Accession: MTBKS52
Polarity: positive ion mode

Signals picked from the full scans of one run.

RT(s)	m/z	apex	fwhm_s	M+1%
8	158.964	8.7e1	14	-
42	223.983	3.9e2	4	-
42	111.014	2.9e2	5	-
42	638.837	1.5e2	4	-
42	641.838	1.5e2	3	-
42	413.863	1.3e2	3	-
42	114.993	1.3e2	3	-
42	639.841	1.2e2	3	-
42	151.038	1.1e2	4	-
42	642.829	1.1e2	3	-
42	183.964	9.2e1	4	-
42	202.969	7.8e1	3	19
42	383.913	7.2e1	3	-
43	110.006	7.5e2	5	-
43	182.962	3.3e2	4	-
43	112.011	2.6e2	4	4
43	640.840	1.5e2	3	-
43	382.912	1.5e2	3	-
43	225.983	1.4e2	2	-
43	224.986	1.4e2	4	-
43	254.936	1.2e2	4	-
43	268.940	1.2e2	3	-
43	128.023	1.1e2	5	-
43	384.908	1.1e2	2	-
43	201.972	7.6e1	3	-
43	669.792	7.3e1	3	-
43	414.870	7.0e1	2	-
43	671.788	6.8e1	3	-
43	140.966	1.5e2	4	-
43	213.914	1.4e2	4	-
43	112.973	7.1e1	4	-
43	299.888	6.7e1	4	-
44	184.963	1.1e2	4	-
45	320.853	4.9e2	2	-
46	526.725	3.4e2	3	-
46	442.773	2.4e2	3	-
46	964.458	2.0e2	3	-
46	528.726	1.7e2	3	-
46	694.633	1.3e2	3	-
46	778.584	1.2e2	4	-
46	610.674	1.2e2	3	-
46	1116.383	1.1e2	2	-
46	1198.359	8.0e1	3	-
47	458.742	1.1e3	4	-
47	544.694	8.1e2	4	-
47	710.604	2.9e2	3	-
47	626.652	2.7e2	3	-
47	794.558	2.2e2	3	-
47	878.510	2.2e2	3	-
47	274.866	2.1e2	2	-
47	546.694	2.1e2	4	-
47	796.554	1.8e2	3	-
47	712.601	1.7e2	3	-
47	628.653	1.6e2	3	-
47	1132.367	1.4e2	3	-
47	1216.315	1.3e2	3	43
47	1300.282	1.1e2	3	-
47	444.767	9.3e1	3	-
47	963.464	8.7e1	3	-
47	1041.419	6.6e1	2	-
47	290.833	3.1e3	2	-
47	206.876	1.8e3	2	-
47	542.695	1.4e3	3	-
47	292.836	1.1e3	4	-
47	122.926	1.0e3	3	-
47	208.881	6.1e2	3	-
47	460.741	5.7e2	3	-
47	716.562	3.3e2	2	-
47	374.790	2.1e2	3	-
47	884.470	2.1e2	2	-
47	1048.405	1.7e2	3	-
47	462.739	1.1e2	3	-
47	784.536	9.9e1	2	-
47	1133.349	7.6e1	3	-
47	1294.258	7.4e1	3	-
47	1114.380	6.4e1	3	-
47	1210.323	6.3e1	3	-
48	718.563	2.5e2	4	-
48	548.662	2.4e2	2	-
48	124.927	2.1e2	3	-
48	464.702	2.1e2	2	-
48	296.798	1.4e2	2	-
48	207.889	1.0e2	3	-
48	376.795	8.0e1	3	-
48	720.564	1.0e2	3	-
49	212.844	6.5e2	2	-
49	446.734	3.2e2	2	-
49	185.030	3.0e2	3	-
49	105.117	1.1e2	3	-
50	104.107	5.4e2	3	-
50	174.893	2.7e2	3	-
50	184.072	2.1e2	2	-
50	305.126	1.4e2	3	-
50	448.733	7.1e1	5	-
51	258.103	2.1e2	4	-
51	148.060	4.7e2	3	14
51	130.052	3.3e2	4	-
51	104.075	1.4e2	3	-
51	102.061	1.0e2	4	-
52	219.024	2.2e2	5	-
52	215.015	1.0e2	4	-
53	219.022	1.9e2	4	-
53	455.089	1.0e3	3	20
53	591.003	7.5e1	3	-
54	138.056	3.5e2	3	-
55	293.051	8.6e2	2	-
55	263.008	4.7e2	7	-
55	116.073	2.8e2	3	-
55	516.975	1.3e2	2	-
56	382.060	8.8e2	4	-
56	543.096	8.5e2	3	26
56	383.061	7.0e2	4	-
56	325.099	4.6e2	2	-
56	365.089	2.8e2	4	-
56	145.051	1.6e2	4	-
56	1065.227	1.5e2	3	-
56	490.151	1.5e2	3	-
56	163.060	1.1e2	3	-
56	576.064	8.2e1	3	39
56	666.135	7.5e1	2	-
57	127.042	2.6e2	4	10
57	738.100	1.6e2	3	63
57	783.162	1.4e2	4	-
57	279.038	1.3e2	4	-
57	261.029	1.2e2	4	-
57	712.147	1.2e2	2	-
57	348.053	7.3e2	2	16
57	723.144	3.0e2	3	26
57	484.091	1.5e2	3	-
57	837.063	8.7e1	5	-
57	396.017	8.2e1	6	37
57	514.092	7.2e1	4	-
57	558.048	6.7e1	4	-
57	836.064	6.2e1	5	-
58	859.054	7.2e1	3	-
65	381.064	2.9e2	6	-
77	118.091	1.1e2	4	-
78	348.053	7.7e2	3	-
78	277.025	7.6e1	3	-
80	185.007	9.5e1	6	-
85	133.037	6.2e1	5	-
86	150.061	1.2e2	6	-
89	169.014	1.5e2	3	-
89	242.985	1.1e2	3	-
90	139.005	1.6e2	3	-
90	129.021	1.5e2	5	-
90	437.952	1.2e2	3	-
90	393.965	1.7e2	3	-
101	123.048	2.2e2	8	10
102	165.054	2.3e2	9	-
107	141.962	7.4e1	25	-
109	322.072	1.4e2	4	-
113	182.079	4.9e2	3	11
113	613.118	3.1e2	3	-
113	165.053	2.9e2	3	-
113	136.079	1.9e2	3	11
113	484.090	1.4e2	3	-
113	308.074	9.3e1	3	-
113	123.048	7.9e1	3	-
113	147.046	6.9e1	2	-
113	307.068	3.4e2	4	29
113	346.042	1.3e2	3	-
113	101.030	9.2e1	5	-
118	132.104	2.7e2	3	9
118	348.056	2.2e2	2	-
119	269.101	2.9e2	2	-
119	136.065	2.4e2	3	-
123	132.102	4.2e2	2	-
123	152.061	9.1e1	3	-
130	229.151	8.6e1	4	-
136	158.965	7.5e1	21	-
143	158.966	7.3e1	5	-
153	120.081	4.8e2	4	16
154	166.084	5.0e2	4	22
162	220.116	2.3e2	3	-
164	219.130	1.4e2	3	-
171	203.137	6.8e1	3	18
174	158.963	8.8e1	36	-
175	474.145	2.8e2	2	-
180	158.963	9.4e1	30	-
182	113.971	6.5e1	8	-
183	501.099	6.3e1	2	-
188	448.173	3.3e2	5	-
189	448.170	2.7e2	3	-
192	188.068	3.8e2	4	18
192	205.096	1.6e2	3	-
197	113.969	6.7e1	115	-
198	338.077	1.9e2	3	-
198	359.212	6.6e1	4	-
213	347.116	6.3e1	2	-
216	581.108	4.2e3	4	43
216	563.100	1.2e2	3	-
217	580.107	1.2e2	3	-
217	613.101	1.0e2	3	-
217	579.104	7.6e1	3	-
218	438.169	6.3e1	6	24
219	177.053	8.0e1	4	13
219	449.086	6.5e1	5	-
220	449.078	8.3e1	4	19
227	595.124	1.7e2	4	-
227	265.147	6.3e1	2	-
228	583.119	3.7e2	4	-
229	580.103	1.0e2	6	-
230	727.152	6.2e1	3	-
231	408.163	1.2e2	3	-
231	581.108	4.0e3	3	36
231	1161.195	7.8e1	3	-
232	613.100	9.2e1	6	-
233	547.114	1.4e2	3	-
234	565.116	3.7e3	4	48
235	665.032	1.6e2	4	-
235	612.126	2.9e3	3	32
235	449.084	2.1e2	3	24
235	610.115	1.8e2	3	-
235	664.026	1.6e2	4	-
235	643.109	1.4e2	3	-
235	1274.124	1.0e2	2	87
236	609.109	8.7e1	3	-
236	633.101	7.2e1	4	-
240	595.128	3.4e2	4	30
240	337.042	4.4e2	5	19
244	565.115	3.2e3	4	35
244	547.110	7.1e1	4	-
245	727.158	9.2e1	4	-
245	339.050	1.4e3	2	-
245	340.062	3.3e2	3	-
245	437.965	7.5e1	3	-
247	449.077	1.9e3	3	-
247	450.087	5.7e2	3	27
249	618.031	7.5e1	3	-
250	566.122	1.9e3	3	30
250	547.113	1.6e2	3	36
250	587.099	8.0e1	5	-
255	236.176	3.3e2	3	-
257	649.041	1.8e2	4	31
257	596.132	3.2e3	3	32
257	433.093	3.2e2	3	26
257	648.034	2.0e2	4	-
257	1242.128	1.4e2	4	102
258	617.111	1.1e2	4	-
260	480.197	3.4e2	3	-
263	757.143	5.0e3	3	38
263	565.122	1.6e2	3	30
263	596.137	1.1e2	2	28
265	787.149	3.1e3	3	39
265	626.139	3.0e3	3	31
265	482.211	1.6e2	3	22
265	678.041	1.4e2	3	-
265	463.097	1.3e2	3	-
265	679.052	1.2e2	3	-
265	647.119	9.5e1	3	32
265	1302.149	8.1e1	3	-
267	480.196	2.8e2	2	28
270	482.214	8.4e1	3	-
271	683.101	3.1e2	3	33
273	433.091	4.6e2	3	27
277	581.115	9.7e1	3	31
279	339.062	8.9e1	5	-
279	503.164	3.1e2	4	32
279	311.118	1.0e2	2	-
279	538.197	9.2e1	3	-
279	341.123	8.3e1	4	-
280	757.144	2.9e2	3	41
280	787.150	7.7e1	3	-
281	147.046	1.7e2	3	18
283	463.099	5.2e2	3	-
284	449.082	1.1e3	3	-
286	479.093	2.2e2	4	-
286	130.971	6.3e1	100	-
286	321.052	6.9e1	2	-
291	801.166	4.8e3	3	40
291	147.048	9.4e1	4	-
291	741.151	4.3e3	3	37
292	331.069	1.7e2	4	-
292	493.107	1.5e2	4	-
292	772.160	3.1e3	4	30
293	825.076	1.1e2	4	48
293	824.063	9.7e1	4	-
293	793.139	7.9e1	4	-
294	655.142	1.8e2	3	-
296	158.964	1.2e2	88	-
298	579.135	1.5e2	4	28
302	639.150	6.5e2	4	-
303	609.140	2.7e2	2	-
306	577.121	3.0e2	3	37
307	625.141	1.3e2	3	-
307	317.019	1.1e2	2	-
307	741.151	4.7e2	3	-
307	113.970	6.3e1	27	-
308	595.131	1.0e2	5	-
309	801.166	9.7e1	4	-
310	771.157	3.5e2	4	41
312	433.091	3.1e2	4	-
314	353.070	1.6e2	3	-
315	859.126	2.3e2	4	-
318	985.184	8.1e2	2	53
318	495.115	4.5e2	4	-
318	353.074	1.4e2	3	20
318	588.046	9.9e1	4	-
318	1038.084	9.5e1	3	-
318	492.103	8.9e1	5	-
318	331.069	8.4e1	4	-
318	592.021	7.1e1	4	-
318	757.151	6.2e1	4	-
318	493.095	3.8e3	3	42
318	1039.101	1.0e2	3	-
319	955.179	1.3e2	3	-
319	463.095	1.4e3	4	27
319	214.178	7.0e1	2	-
322	113.969	6.6e1	13	-
330	158.964	1.1e2	34	-
330	831.170	1.1e2	3	-
331	832.184	6.7e1	3	-
331	493.106	1.6e2	4	32
332	689.159	2.8e2	4	36
332	771.159	7.7e1	4	-
333	715.148	7.1e1	4	-
334	801.167	9.2e1	3	-
336	158.961	1.1e2	3	-
340	130.972	7.4e1	10	-
340	801.167	1.5e2	4	42
342	741.155	7.6e1	3	44
343	689.161	3.4e2	3	32
347	411.021	1.5e2	4	-
351	113.969	6.9e1	94	-
358	130.970	6.3e1	19	-
393	158.964	1.3e2	61	-
405	128.955	6.6e1	61	-
411	130.971	6.7e1	52	-
415	130.972	6.5e1	9	-
425	331.068	6.4e2	6	23
426	527.127	1.8e2	5	-
429	275.191	4.4e2	4	24
429	351.202	3.0e2	5	26
429	710.317	1.6e2	4	-
429	195.136	1.5e2	5	-
429	711.324	1.3e2	4	-
429	383.138	7.6e1	5	-
429	351.197	2.9e2	5	-
429	293.202	2.9e2	5	22
429	364.120	1.5e2	7	-
429	301.061	1.2e2	5	-
436	130.971	6.5e1	27	-
437	527.122	1.1e2	6	-
445	113.970	6.7e1	22	-
454	353.216	2.5e2	5	21
454	714.350	1.4e2	4	68
454	366.133	6.2e1	8	-
455	295.217	2.1e2	7	-
455	195.137	1.6e2	5	-
455	277.209	1.4e2	6	-
455	385.152	6.9e1	4	-
455	307.079	6.7e1	7	-
455	266.055	6.6e1	6	-
460	179.142	2.7e2	7	17
461	482.202	1.4e2	5	47
461	238.060	8.0e1	4	-
461	269.076	7.7e1	6	-
461	161.134	2.0e2	6	18
461	482.209	1.1e2	5	-
461	279.083	9.0e1	7	-
461	238.063	7.6e1	8	-
462	197.154	7.8e1	5	20
470	158.964	1.4e2	218	-
475	549.274	1.8e2	8	39
476	567.281	8.2e1	8	-
491	113.970	6.4e1	103	-
498	228.194	6.2e1	7	-
499	130.972	6.2e1	14	-
544	432.217	2.2e2	12	31
544	418.202	1.0e2	12	33
544	387.161	4.0e2	8	28
545	409.142	1.3e2	8	30
547	433.223	6.7e1	6	-
550	387.165	2.3e2	4	-
612	112.021	6.6e1	17	-
616	694.353	2.0e2	8	42
616	497.283	1.6e2	9	-
617	353.253	4.2e2	5	25
617	699.309	3.5e2	5	40
617	730.233	1.3e2	8	57
617	659.319	1.5e2	9	36
617	367.130	8.6e1	9	-
617	261.217	7.7e1	7	-
617	701.292	7.5e1	5	38
617	335.244	6.9e1	4	-
625	476.252	1.8e2	8	24
627	518.293	5.6e2	8	33
633	519.293	1.0e2	4	-
633	699.307	4.8e2	5	34
633	730.238	1.6e2	8	51
633	731.235	9.4e1	7	-
633	261.213	8.5e1	4	-
634	353.254	4.8e2	8	22
634	694.351	2.4e2	3	40
634	367.127	7.7e1	3	34
634	335.248	8.9e1	8	-
638	476.256	1.4e2	7	-
639	476.249	1.6e2	6	-
641	518.292	3.3e2	7	35
